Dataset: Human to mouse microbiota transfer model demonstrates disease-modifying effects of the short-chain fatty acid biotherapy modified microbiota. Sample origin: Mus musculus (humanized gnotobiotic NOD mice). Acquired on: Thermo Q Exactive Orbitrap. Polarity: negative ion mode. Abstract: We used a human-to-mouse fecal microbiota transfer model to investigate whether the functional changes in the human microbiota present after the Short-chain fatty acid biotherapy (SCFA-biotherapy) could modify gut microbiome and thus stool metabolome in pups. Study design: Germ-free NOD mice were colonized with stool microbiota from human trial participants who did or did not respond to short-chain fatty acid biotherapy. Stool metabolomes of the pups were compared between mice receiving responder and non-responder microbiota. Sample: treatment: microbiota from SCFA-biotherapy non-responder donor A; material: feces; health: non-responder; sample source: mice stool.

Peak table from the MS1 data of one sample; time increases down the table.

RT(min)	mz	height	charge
19.61	168.9811	6.0e5	1
19.62	96.9696	4.4e5	-
19.70	302.0517	5.4e5	1
19.70	96.9696	5.0e5	-
19.84	96.9696	4.7e5	-
19.88	488.3084	2.7e5	-
19.88	320.9780	2.4e5	-
19.91	227.0196	3.3e5	1
19.95	313.1557	4.0e5	-
19.97	234.9917	2.4e5	1
20.11	288.0360	3.1e5	1
20.29	469.2034	3.0e5	-
20.40	231.9919	3.2e5	-
20.41	307.1509	6.6e5	-
20.49	96.9696	5.0e5	-
20.55	397.1029	7.3e5	1
20.59	338.1720	2.6e5	1
20.65	96.9696	4.4e5	-
20.74	96.9696	4.8e5	-
20.74	479.1987	2.5e5	1
20.78	399.2360	3.4e5	1
20.81	201.1355	2.6e5	1
20.82	355.2096	3.9e5	1
20.84	245.0123	5.2e5	1
20.85	344.1822	4.2e5	1
20.89	96.9599	1.2e6	-
20.93	326.1455	5.4e5	1
20.93	429.2466	2.9e5	1
20.96	203.1399	3.8e5	-
20.96	351.2034	3.2e5	1
20.98	469.2032	7.8e5	1
20.98	381.2130	3.7e5	1
21.03	326.1720	5.4e5	-
21.04	96.9599	1.2e6	-
21.04	96.9696	5.1e5	-
21.04	467.2236	3.1e5	1
21.06	713.4732	2.8e5	-
21.07	398.1927	4.1e5	1
21.07	427.2304	4.0e5	1
21.09	327.2034	1.2e6	1
21.14	96.9599	1.2e6	-
21.14	225.1242	2.6e5	-
21.15	416.2034	6.2e5	1
21.17	207.1136	2.5e5	1
21.23	303.1457	2.7e5	1
21.29	345.1777	4.0e5	1
21.34	432.1980	1.9e6	1
21.34	342.1665	1.1e6	1
21.34	435.2090	6.5e5	1
21.40	237.1242	4.2e5	1
21.43	244.1664	3.9e5	1
21.45	131.0824	4.2e5	1
21.50	287.1359	4.7e5	1
21.54	227.1147	4.4e5	-
21.54	299.1361	2.3e5	-
21.56	339.1294	4.6e5	1
21.70	134.8945	2.8e5	-
21.75	116.9284	1.0e6	-
21.85	194.9056	3.6e5	-
22.12	96.9600	7.3e5	-
22.16	183.1249	2.3e5	1
22.18	487.3050	7.9e5	1
22.20	219.0660	7.6e5	1
22.20	96.9696	6.6e5	-
22.20	451.3283	5.2e5	-
22.20	185.0905	4.0e5	-
22.20	713.4727	2.5e5	1
22.20	229.0802	2.5e5	1
22.23	203.0886	4.9e5	1
22.23	285.0377	2.5e5	-
22.77	270.9588	6.5e5	1
23.38	514.3240	2.7e5	1
23.44	195.0860	9.6e5	-
23.44	172.9577	5.1e5	-
23.44	174.1009	2.6e5	-
23.46	451.3284	2.3e5	1
23.48	131.0824	2.0e6	1
23.48	213.0843	3.6e5	1
23.48	347.2156	2.7e5	1
23.49	229.0616	7.6e5	-
23.51	96.9600	6.8e5	-
23.52	183.1124	4.4e5	-
23.52	369.1994	2.4e5	-
23.94	121.0406	2.7e5	-
26.24	190.9185	3.7e5	-
26.26	164.9392	3.7e5	-
26.32	188.9542	2.4e5	-
26.34	148.9617	5.6e5	-
26.45	134.9611	5.0e5	-
26.79	156.9430	1.6e6	-
26.79	222.9147	5.7e5	-
26.82	256.8902	3.8e5	-
27.09	146.9658	9.3e5	-
27.09	167.9315	7.6e5	-
27.09	150.9379	2.6e5	-
27.11	96.9696	1.8e6	-
27.11	98.9667	6.8e5	-
27.11	100.0039	2.8e5	-
27.11	168.9484	2.4e5	-
27.13	293.1755	2.3e6	1
27.13	235.9532	1.8e6	-
27.13	98.0246	6.9e5	-
27.13	236.1051	6.6e5	1
27.13	113.0355	6.4e5	-
27.13	125.0354	5.7e5	1
27.13	313.9306	5.7e5	-
27.13	111.0198	5.1e5	-
27.13	114.0195	3.7e5	-
27.13	96.0089	3.1e5	-
27.13	141.0304	2.4e5	-
27.14	208.9343	1.1e6	-
27.14	99.0198	5.0e5	-
27.14	210.9312	4.6e5	-
27.14	166.9835	4.3e5	-
27.14	108.0201	4.0e5	-
27.14	232.9243	3.4e5	-
27.14	286.9115	3.4e5	-
27.14	95.0248	3.2e5	-
27.14	171.1388	3.1e5	-
27.14	123.0199	2.5e5	-
27.14	138.0307	2.5e5	-
27.16	256.9190	2.1e6	-
27.16	172.9576	1.3e6	-
27.16	334.8963	8.9e5	1
27.16	258.9158	8.3e5	1
27.16	154.9471	5.0e5	-
27.16	121.0293	3.8e5	-
27.16	137.0355	3.7e5	-
27.17	95.9800	1.4e6	-
27.17	254.8817	4.8e5	-
27.17	252.8838	4.2e5	-
27.17	134.9729	2.5e5	-
27.19	121.0406	3.2e5	-
27.19	127.0511	3.1e5	-
27.19	113.0718	2.7e5	-
27.20	136.0514	8.1e5	-
27.20	140.0464	3.2e5	-
27.20	91.0299	3.1e5	-
27.20	152.0464	2.9e5	-
27.20	102.0558	2.7e5	-
27.20	276.9314	2.5e5	-
27.22	97.0405	4.5e5	-
27.22	107.0249	4.4e5	-
27.22	92.0253	3.8e5	-
27.22	94.9923	3.4e5	-
27.22	110.0358	3.0e5	-
27.22	111.0562	2.7e5	-
27.22	123.0562	2.4e5	-
27.23	109.0405	1.4e6	1
27.23	122.0358	8.0e5	1
27.23	148.0514	5.2e5	-
27.23	134.0358	4.4e5	-
27.23	150.0670	3.3e5	-
27.23	124.0514	3.2e5	-
27.23	120.0565	2.6e5	-
27.23	175.0623	2.4e5	-
27.25	107.0361	2.9e5	-
27.25	198.9541	2.4e5	-
27.27	106.0409	2.0e6	1
27.27	132.0565	3.1e5	-
27.28	90.9712	7.0e5	-
27.28	96.9598	3.5e5	-
27.28	145.0516	2.6e5	-
27.30	163.0623	2.7e5	-
27.34	199.1700	1.8e6	1
27.36	115.0763	3.6e5	-
27.36	206.0465	2.6e5	-
27.37	531.2543	4.7e5	1
27.39	204.3333	1.1e6	3
27.40	265.1475	4.8e5	1
27.40	250.1444	3.8e5	-
27.42	307.0038	5.0e5	-
27.43	168.0498	3.2e5	-
27.45	292.1914	9.1e5	-
27.45	94.9927	4.6e5	-
27.45	288.1562	4.3e5	-
27.45	133.0657	3.0e5	-
27.45	138.0195	2.5e5	-
27.47	235.1211	2.0e6	1
27.47	221.1544	1.9e6	1
27.47	235.1700	9.8e5	1
27.47	220.1465	5.8e5	-
27.47	276.1966	3.1e5	1
27.47	269.2482	2.6e5	-
27.48	679.5014	5.3e5	-
27.48	381.2027	4.7e5	1
27.48	495.3221	3.8e5	-
27.48	246.1495	3.0e5	-
27.48	699.4774	2.8e5	-
27.50	261.1370	3.2e5	-
27.50	91.0219	2.7e5	-
27.50	159.0844	2.3e5	-
27.51	233.1543	3.8e5	-
27.51	136.0514	2.6e5	-
27.51	160.0765	2.6e5	-
27.51	512.3441	2.4e5	-
27.54	205.1594	1.0e6	1
27.54	237.1239	6.3e5	1
27.54	103.0399	3.3e5	-
27.57	453.3342	6.1e5	1
27.57	473.3101	5.1e5	-
27.60	257.2391	2.9e5	-
27.83	248.9729	2.3e5	-
28.16	106.0409	1.8e6	-
28.16	107.0361	3.4e5	-
28.36	536.2913	4.3e5	-
28.41	761.4767	4.2e5	-
28.44	535.2880	1.4e6	-
28.45	537.2868	5.3e5	-
28.45	713.4729	3.3e5	-
28.47	678.4984	2.0e6	-
28.47	741.4991	1.0e6	-
28.48	106.0409	1.8e6	-
28.48	107.0361	3.6e5	-
28.48	132.0565	3.3e5	-
28.54	742.5014	2.4e5	1
28.57	150.0017	9.9e5	-
28.62	307.0037	2.9e5	2
28.64	204.3333	7.7e5	3
28.92	132.0565	2.6e5	-
29.00	167.9314	2.8e5	-
29.04	109.0405	6.6e5	1
29.04	107.0361	4.6e5	-
29.04	145.0516	3.2e5	-
29.04	136.0514	3.1e5	-
29.04	91.0300	2.9e5	-
29.04	163.0622	2.7e5	-
29.04	92.0252	2.5e5	-
29.04	120.0565	2.3e5	-
29.13	146.9657	1.5e6	-
29.89	106.0409	2.4e6	1
29.89	109.0405	4.6e5	1
29.89	107.0361	4.4e5	-
29.97	136.0515	2.9e5	-
29.97	145.0516	2.7e5	-
29.97	163.0622	2.3e5	-
30.18	107.0361	3.2e5	-
30.51	132.0565	7.1e5	-
30.51	109.0405	5.7e5	-
30.51	145.0516	5.3e5	-
30.51	107.0361	4.9e5	-
30.51	130.0408	4.7e5	-
30.51	120.0565	4.2e5	-
30.51	148.0514	3.7e5	-
30.51	131.0357	3.7e5	-
30.51	163.0622	3.6e5	-
30.51	136.0514	3.2e5	-
30.51	171.0669	3.0e5	-
30.51	121.0517	3.0e5	-
30.51	133.0517	2.9e5	-
30.51	157.0514	2.8e5	-
30.51	122.0358	2.6e5	-
30.51	123.0562	2.5e5	-
30.51	150.0670	2.5e5	-
30.51	134.0358	2.4e5	-
30.51	159.0671	2.4e5	-
30.51	118.0408	2.3e5	-
30.97	96.9696	2.3e5	-
31.29	106.0409	2.1e6	1
31.29	107.0361	4.0e5	-
31.29	132.0565	2.3e5	-
31.74	106.0409	1.5e6	-
31.74	132.0565	3.2e5	-
31.74	107.0361	2.5e5	-
